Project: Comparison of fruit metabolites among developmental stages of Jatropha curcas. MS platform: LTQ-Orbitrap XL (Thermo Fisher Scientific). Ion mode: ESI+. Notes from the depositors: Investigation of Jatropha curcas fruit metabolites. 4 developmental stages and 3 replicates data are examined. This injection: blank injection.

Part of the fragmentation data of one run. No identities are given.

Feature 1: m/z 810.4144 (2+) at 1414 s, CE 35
736.5510:999 679.8109:313 680.5029:310 737.4914:228 1164.4767:209 801.9333:151 788.0342:146 722.5499:124 666.0164:122 1165.5349:120 1221.4795:87 1065.4788:75 793.5743:64 1222.4760:49 1166.4382:46 801.3163:45 1066.5081:42 728.1760:40 789.0755:36 994.4255:36 723.5251:36 308.1688:31 681.5142:29 667.0056:25 456.1325:24

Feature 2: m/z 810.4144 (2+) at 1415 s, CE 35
736.5977:999 680.0886:555 801.9336:304 1164.4347:190 737.5673:169 788.0962:148 666.1235:136 1165.4980:120 681.1036:96 1065.3855:81 723.1306:77 1221.5007:76 722.3611:70 793.5916:60 1066.4761:51 1222.5096:50 994.3584:47 1166.5211:41 728.0581:36 667.0737:33 789.0643:32 456.1947:26 308.1549:26 792.8696:22 1067.4568:22 995.3864:21 794.5494:20 682.3931:20

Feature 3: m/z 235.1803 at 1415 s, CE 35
86.0572:999 87.1434:57

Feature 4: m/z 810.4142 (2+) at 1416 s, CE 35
736.4136:999 737.1096:843 680.0684:819 1164.4049:294 666.0641:189 801.7702:187 1165.4795:179 787.7899:153 681.0117:148 1065.4197:128 723.1054:125 722.3561:99 788.3905:97 1221.4421:95 1066.4424:76 1222.5554:74 727.6451:73 994.4250:73 1166.5071:66 793.0370:61 793.9183:61 666.9879:50 308.1794:41 728.6149:37 789.1463:35 995.4437:33 1223.4980:33 1067.4106:29

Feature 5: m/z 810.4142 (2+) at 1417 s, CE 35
736.5982:999 680.7093:305 801.9051:284 679.9103:258 1164.4994:180 737.5479:167 722.6113:115 1165.5109:106 787.8992:88 1065.4167:82 788.5159:79 665.8887:79 666.5378:75 1221.5142:62 793.1434:50 1066.4321:46 1222.5249:42 994.4666:36 794.0389:36 1166.5007:35 727.7715:33 723.5840:24 995.4619:23 456.2916:23 308.3082:23 789.5416:23 728.7744:21 538.3068:21

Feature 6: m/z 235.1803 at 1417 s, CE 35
86.0907:999 87.0889:62

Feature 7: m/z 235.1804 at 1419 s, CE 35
86.0684:999 87.1376:56

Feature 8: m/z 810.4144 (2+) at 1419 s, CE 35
736.2756:999 736.9247:783 679.8853:565 680.5281:444 801.7516:430 737.5258:324 1164.3955:318 788.0233:266 722.6218:234 1165.5178:213 666.0665:206 802.5436:146 1065.3921:121 1221.4656:110 793.5537:93 681.6168:85 1066.4742:80 727.7933:67 1222.4629:67 994.3740:67 1166.4939:66 789.0074:54 667.1147:51 995.3604:47 456.1761:46 308.1957:39 723.6763:39 792.6435:38

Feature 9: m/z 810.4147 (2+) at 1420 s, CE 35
736.3702:999 737.0315:699 680.5786:468 679.8044:435 1164.3870:290 788.0566:226 722.6192:213 1165.4423:170 801.9631:161 1065.3861:117 665.7799:111 1221.4880:110 793.5519:100 1222.5840:84 666.5670:80 994.4463:76 1066.4181:75 737.9285:69 727.7983:65 801.3611:47 723.6420:45 1166.4879:43 789.1065:37 792.5680:37 671.8253:37 995.3340:34 308.1105:31 456.1517:31

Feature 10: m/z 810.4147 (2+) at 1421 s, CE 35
736.3675:999 737.0490:922 680.5755:506 801.7927:424 679.7790:417 1164.4648:284 788.5170:198 1165.4780:180 1065.3456:126 802.5755:125 722.3704:123 666.7187:121 1221.5200:120 665.8222:117 722.9893:108 787.8068:102 994.4465:91 738.0635:86 1066.4441:84 1222.4949:81 1166.5375:63 793.2894:62 727.9005:60 995.4675:52 555.2537:43 723.6498:42 308.2500:41 793.9741:39

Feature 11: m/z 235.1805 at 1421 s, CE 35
86.0873:999 87.0381:59

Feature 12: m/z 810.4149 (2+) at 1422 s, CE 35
737.0739:999 736.3279:835 680.5110:478 679.8133:408 1164.3740:255 787.9160:208 1165.4058:184 802.0070:182 723.0139:144 665.8450:120 1065.4622:113 666.5447:104 1221.4678:97 793.1321:89 788.6553:85 722.2769:82 1222.5063:77 1166.5426:67 994.3780:66 1066.5249:60 794.0258:58 727.6929:58 681.4666:54 801.3972:41 728.4447:39 456.1501:39 308.2313:35 538.2322:33

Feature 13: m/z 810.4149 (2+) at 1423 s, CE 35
736.3515:999 737.0665:966 680.0488:799 801.7831:411 1164.4036:309 788.0838:246 666.1091:198 681.0969:186 1165.4910:172 723.0799:136 1065.3844:134 802.6838:115 738.0797:108 722.3825:105 1221.4453:105 793.1351:82 1166.4590:77 1222.4653:75 789.0948:74 1066.4177:73 994.3651:73 667.0200:49 728.2868:43 793.8873:43 456.1296:40 995.4158:39 308.1602:38 1223.4514:36

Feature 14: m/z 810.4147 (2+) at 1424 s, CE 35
736.5590:999 679.7889:298 680.6758:297 1164.4763:208 737.5695:179 788.2591:164 722.8389:144 666.0452:135 1165.4703:128 802.1047:89 1221.5062:83 1065.4829:78 801.4365:52 1222.5647:50 793.6001:49 994.4484:42 1166.4673:40 1066.4570:34 727.6906:32 667.0609:31 308.1769:28 792.7812:25 728.4051:24 456.2219:22 787.6416:21

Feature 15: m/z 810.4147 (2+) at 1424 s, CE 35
736.5684:999 679.8799:281 801.7995:262 680.5370:254 737.5178:211 1164.4731:195 788.5615:132 666.0845:118 1165.4961:114 787.8369:89 1065.4392:80 1221.5012:76 793.2758:65 722.3472:63 723.1158:58 1222.5719:57 802.5325:53 1066.5305:40 1166.4741:39 994.3830:35 681.4799:32 794.2484:31 727.5505:24 308.2225:21 666.9757:21 1067.4663:21

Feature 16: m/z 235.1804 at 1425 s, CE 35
86.0269:999 87.0944:62

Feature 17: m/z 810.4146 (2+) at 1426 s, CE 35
736.5654:999 680.0504:538 737.5479:211 1164.4762:190 788.0552:135 801.7854:129 681.0266:122 722.6632:119 1165.4792:108 1065.4526:86 665.7885:79 666.5175:75 1221.4419:69 1222.4879:61 793.2083:57 1166.4166:49 1066.4615:43 994.3813:41 723.6039:33 727.7031:33 793.9862:31 456.1889:30 789.1422:30 308.1348:29 780.3107:25 802.5098:23 538.2787:21

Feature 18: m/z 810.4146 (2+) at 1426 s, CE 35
737.0206:999 736.3387:764 802.0434:403 680.5037:392 679.7617:366 1164.4348:276 788.0650:231 722.6321:181 1165.4283:166 1065.4521:131 1221.5658:97 665.7634:82 666.4343:82 994.4421:78 1066.4591:72 738.0333:71 793.5716:68 801.4310:63 728.0867:59 681.5629:56 1222.5249:55 1166.4369:53 723.6158:46 308.1745:44 788.8906:39 1223.4860:36 456.1683:35 538.2495:33

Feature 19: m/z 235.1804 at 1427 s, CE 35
86.0533:999 87.1315:65

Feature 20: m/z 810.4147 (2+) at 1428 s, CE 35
736.5206:999 680.1680:593 737.5046:244 1164.4310:211 788.0610:155 801.7679:122 1165.4866:111 666.0766:101 1221.5184:90 723.0431:82 1065.4519:79 722.3121:76 793.0995:56 1222.4878:53 1066.4850:42 1166.5382:40 667.0460:37 789.0757:34 994.3463:31 308.2084:30 681.5246:28 727.6223:28 1223.4229:23 794.4190:23 802.6137:22

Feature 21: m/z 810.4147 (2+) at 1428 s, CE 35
736.3990:999 737.0623:927 680.0281:742 801.9605:596 1164.4418:271 788.1909:212 722.5994:199 666.0189:199 1165.4111:193 681.0383:188 1065.3618:123 1221.4139:123 738.0823:102 1222.4895:81 1066.5125:78 994.2979:74 793.6626:74 666.8978:68 1166.4409:61 789.0803:53 723.5307:52 727.7784:45 995.3028:40 308.1205:39 456.2053:39 794.4781:33 1223.4609:33 792.7241:31

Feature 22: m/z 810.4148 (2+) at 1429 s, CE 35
736.5504:999 680.5079:306 679.8126:248 1164.4441:203 737.5300:192 788.0380:145 722.5891:141 801.9169:122 1165.4563:115 665.8295:70 1065.3995:66 666.5792:66 1221.4529:66 1222.5569:60 793.5584:58 1066.4290:50 723.4398:38 728.0585:37 994.3669:37 788.9831:36 1166.5487:36 681.3869:33 456.2203:29 538.2177:26 308.2661:24

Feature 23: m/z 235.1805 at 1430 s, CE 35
86.0739:999 87.0927:58

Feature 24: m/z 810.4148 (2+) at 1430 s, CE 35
736.6118:999 680.0745:460 801.7885:240 737.6418:175 1164.4851:170 788.0546:137 666.0474:114 1165.5225:113 681.0963:107 722.6338:99 1065.4138:87 1221.5088:74 793.6684:57 802.5163:57 1222.4989:45 1066.4836:45 994.4091:41 308.2500:31 995.3652:25 788.9034:25 1166.5707:24 727.9360:21 1223.5116:21 723.6033:21

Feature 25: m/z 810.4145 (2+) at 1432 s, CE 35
736.5890:999 680.0405:449 737.5572:220 801.8796:215 1164.3934:187 1165.4468:131 722.6445:118 681.1893:107 666.0711:101 788.5342:96 787.7625:93 1065.4883:78 1221.5155:73 802.5330:72 793.7697:67 994.3458:51 1066.4675:42 1222.5780:39 723.4866:37 1166.5082:37 667.2137:31 801.2723:26 727.7313:25 995.4358:23 780.2230:22 308.1777:21

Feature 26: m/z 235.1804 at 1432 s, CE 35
86.0318:999 87.0389:66

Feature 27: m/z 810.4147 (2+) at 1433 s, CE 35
736.3652:999 737.0353:768 680.5693:501 679.8056:456 1164.4050:296 1165.5874:210 722.6401:186 801.6795:182 666.0385:167 787.8270:151 1065.4338:142 793.5568:138 788.5922:132 1221.4031:119 1222.4929:96 737.9293:95 1066.3933:76 727.6296:72 802.5080:59 994.2933:57 1166.5897:54 723.6141:49 667.0560:46 794.6132:44 728.6467:41 308.2931:39 456.2726:36 792.7167:34

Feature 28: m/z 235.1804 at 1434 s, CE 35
86.0766:999

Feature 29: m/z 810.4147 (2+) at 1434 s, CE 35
736.5572:999 680.0608:491 801.7924:258 737.5438:225 1164.4514:189 1165.4285:144 666.0931:128 788.6537:125 722.5790:118 681.0566:98 1065.4399:80 787.8151:80 1221.4292:66 802.5091:60 1222.4808:47 994.4111:44 793.6330:41 1066.4429:40 1166.4855:38 792.8766:34 723.6328:33 995.4440:29 667.0624:29 456.2131:28 308.2651:28 626.2095:25 780.4090:25 438.9527:25

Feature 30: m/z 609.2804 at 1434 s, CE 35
398.2299:999 449.2228:922 397.2357:593 448.1784:583 578.2505:312 195.0981:181 366.2595:133 437.2073:113 369.2197:86 368.1573:83 365.2618:81 436.1615:77 577.3437:74 236.1243:71 592.3194:45 196.1351:43 237.2353:42 435.2325:33 174.0886:29 593.3140:28 224.1626:26 192.2462:22

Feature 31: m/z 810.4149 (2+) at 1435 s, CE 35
736.5700:999 680.5308:302 679.7977:288 1164.4352:194 737.5263:184 788.1070:155 722.6518:143 801.7279:132 1165.4603:118 1065.3936:75 1221.4907:68 665.7778:65 793.1494:57 1222.4995:55 727.9920:52 666.4010:52 1066.4056:44 1166.5015:34 994.3240:30 667.1333:29 794.1199:29 681.5978:28 456.1227:28 789.1848:27 308.1909:27 1223.4972:25 995.3386:25 723.4767:24

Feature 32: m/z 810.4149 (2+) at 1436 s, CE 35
736.5961:999 680.0661:485 801.7975:303 737.4937:184 1164.4442:173 788.5959:126 666.0416:108 681.0518:107 1165.4763:106 1065.3855:91 1221.5544:85 723.1332:80 802.5258:77 787.7905:74 722.3497:73 1066.5112:60 793.0733:57 1166.4585:49 1222.5305:45 994.3865:42 794.0726:40 667.0157:35 308.2520:34 456.1917:32 727.6351:29 995.4495:28 728.5105:24 1223.5370:24

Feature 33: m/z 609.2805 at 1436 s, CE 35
398.2388:999 449.1942:972 397.2513:605 448.2216:569 578.2652:366 195.0815:186 437.1594:150 366.2513:126 369.2875:114 236.1183:80 365.2203:75 436.2139:72 196.1724:70 577.4121:69 368.2012:68 593.2186:40 435.2863:36 237.1437:36 337.2638:30 592.2430:29 224.2514:26 348.2880:23 336.3583:22 175.1864:22 434.2158:22

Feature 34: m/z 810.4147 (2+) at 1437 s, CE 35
736.5724:999 680.4961:300 679.7556:270 737.4921:206 1164.4182:201 801.7429:149 722.5851:140 1165.4714:121 788.4694:100 666.4963:94 787.8260:89 1065.3740:74 1221.4579:72 665.7144:60 1222.5068:59 793.7167:50 1066.3905:46 723.6280:45 994.4238:43 1166.5325:42 681.3537:34 802.5175:32 792.9505:30 456.1631:29 728.0945:29 308.1323:26 995.4655:23

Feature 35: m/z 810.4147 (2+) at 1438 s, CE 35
736.5745:999 679.8728:265 680.5606:257 737.5817:217 801.7195:216 1164.4423:176 788.0914:172 722.6064:111 1165.4893:110 666.4997:76 1065.4163:75 1221.5167:70 802.4139:61 793.5667:54 665.8192:53 1222.6115:51 1066.4777:44 723.6365:40 681.5322:39 994.4421:37 789.1030:36 1166.5659:35 308.2620:25 727.6453:25 995.4610:20

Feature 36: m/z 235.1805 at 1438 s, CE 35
86.0694:999 87.0794:68

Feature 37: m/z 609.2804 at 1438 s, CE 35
398.2302:999 449.2096:951 448.1918:708 397.2633:671 578.2730:339 195.0558:189 366.3274:119 369.2023:115 437.2068:114 365.3087:97 368.2190:87 436.3204:80 577.2548:76 236.1282:68 196.1698:63 592.2729:31 435.3628:31 174.1714:30 593.3241:29 224.1918:26 381.2718:26 380.0624:26 414.3043:26 237.0944:24 336.3055:22

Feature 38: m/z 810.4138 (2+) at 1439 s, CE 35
736.5408:999 679.8559:330 680.5225:236 1164.4722:194 737.5071:168 788.0635:168 666.1014:136 722.6608:133 801.8575:131 1165.4247:121 1221.4789:81 1065.4290:77 793.1389:64 1222.5439:57 994.3247:50 1066.4319:49 681.4661:46 794.0123:41 1166.4647:40 666.8566:38 789.0503:36 723.5194:34 727.9818:25 308.1844:24 671.5615:23 995.4518:22 1358.5795:21 1167.4753:20

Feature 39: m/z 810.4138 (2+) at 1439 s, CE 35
737.0872:999 736.3429:735 679.8113:390 802.0198:381 680.4803:359 1164.3898:233 1165.4563:158 787.8616:145 665.9796:140 788.5767:136 723.0052:130 1221.4863:111 801.4133:91 1065.4784:86 722.3066:79 793.1212:65 1066.4733:64 681.4403:63 1166.5049:61 994.3840:55 1222.5073:52 727.6254:46 794.1753:43 308.2574:39 995.3894:36 456.3469:36 1223.4319:35 1358.5654:27

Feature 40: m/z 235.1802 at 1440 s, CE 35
86.0208:999 87.0592:56

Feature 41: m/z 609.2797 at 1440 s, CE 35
449.2090:999 398.2408:913 397.3629:755 448.2160:587 578.3050:374 195.0609:164 366.2202:161 437.2524:136 436.1985:107 369.2368:91 368.3608:88 236.1529:73 365.1769:70 577.3959:68 593.1567:59 196.0637:52 237.0623:42 592.3033:42 174.2240:33 435.2768:32 224.1995:30 337.3340:25 367.4247:22 561.1951:22

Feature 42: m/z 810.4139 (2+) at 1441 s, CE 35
737.1078:999 736.2881:841 680.0287:705 1164.4563:297 788.0646:252 801.8289:221 666.0771:192 1165.5679:191 681.0651:160 1221.4263:139 722.9203:117 722.3093:115 1065.3829:108 793.1541:101 1066.4731:98 1222.5685:86 727.8058:68 994.3796:68 667.0949:63 789.0258:50 723.5463:45 1166.5302:40 794.5983:37 1223.5891:36 439.1921:35 308.1677:33 538.2695:28 793.7927:28

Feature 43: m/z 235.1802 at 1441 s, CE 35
86.0432:999 87.0678:63

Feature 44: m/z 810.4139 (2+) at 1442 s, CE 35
737.1193:999 736.4096:985 680.4954:486 679.8307:433 802.0954:418 1164.3866:317 1165.5020:216 788.5159:166 1065.3533:130 722.4125:129 666.5333:129 787.8118:120 1221.4578:109 665.8079:107 723.1696:88 1222.5728:85 793.9830:79 801.3653:76 681.5831:70 994.2664:70 1066.4237:65 727.7817:62 1166.5974:49 793.1738:49 456.1374:46 308.2064:44 728.4843:40 555.2462:32

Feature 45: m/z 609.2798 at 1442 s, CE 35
398.2511:999 449.2481:902 448.2369:665 397.2532:557 578.2746:313 195.1144:163 366.2236:136 437.2531:109 577.4352:107 369.2034:101 436.2590:92 236.2436:80 368.1950:75 365.1818:69 196.2057:55 592.3394:44 237.2228:39 593.2213:32 174.0773:28 435.3649:26 224.1326:24 414.3986:20

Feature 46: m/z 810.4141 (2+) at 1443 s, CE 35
736.7360:999 680.0471:424 1164.4236:159 788.0745:134 801.7796:130 722.6320:113 1165.4487:108 1065.5002:91 681.0817:84 665.8741:65 666.6778:64 1221.5046:61 793.4775:58 994.4194:45 1222.4969:42 736.0359:40 738.0100:38 1066.6090:37 723.6346:35 727.7702:35 1223.4216:24 1166.5167:23 788.9716:23 456.0733:23 671.6155:20 308.2012:20

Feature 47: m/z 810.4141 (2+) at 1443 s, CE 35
736.3958:999 737.0377:918 680.0381:754 802.2391:375 1164.4146:281 1165.5315:210 666.0779:191 681.0235:166 801.5717:143 788.6125:142 723.1178:139 737.9913:127 787.8228:125 1221.4978:123 722.3506:118 1065.4279:108 1222.4004:92 1066.4701:86 1166.5044:76 994.3964:66 728.0393:60 308.2288:49 794.0045:48 793.3857:48 456.2764:46 667.1066:39 995.3719:35 1067.6088:35

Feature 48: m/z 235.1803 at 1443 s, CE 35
86.0261:999 87.1607:60

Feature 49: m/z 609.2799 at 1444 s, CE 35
398.2654:999 449.2422:871 448.2165:567 397.2787:518 578.2270:400 195.0816:139 366.2898:125 437.2729:121 365.2175:83 369.2474:80 368.2294:79 436.2508:74 236.1865:62 196.1599:58 435.3983:44 237.2684:35 592.2708:33 593.2487:31 337.3807:28 174.1582:27 224.0963:24

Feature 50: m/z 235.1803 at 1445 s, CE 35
86.0328:999 87.1292:54

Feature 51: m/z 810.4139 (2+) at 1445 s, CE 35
737.0711:999 736.3163:958 680.0283:782 802.0750:560 1164.4219:324 1165.5054:247 788.1382:242 666.0829:221 680.8620:208 722.5936:171 1065.3815:137 1221.4155:116 1222.4668:96 994.3281:82 1066.4403:74 789.1157:74 1166.5719:74 793.3633:66 801.3237:58 308.2551:57 723.4852:52 681.9067:52 794.1957:49 727.6203:48 1223.5349:46 667.1170:45 456.2581:36 538.3257:34
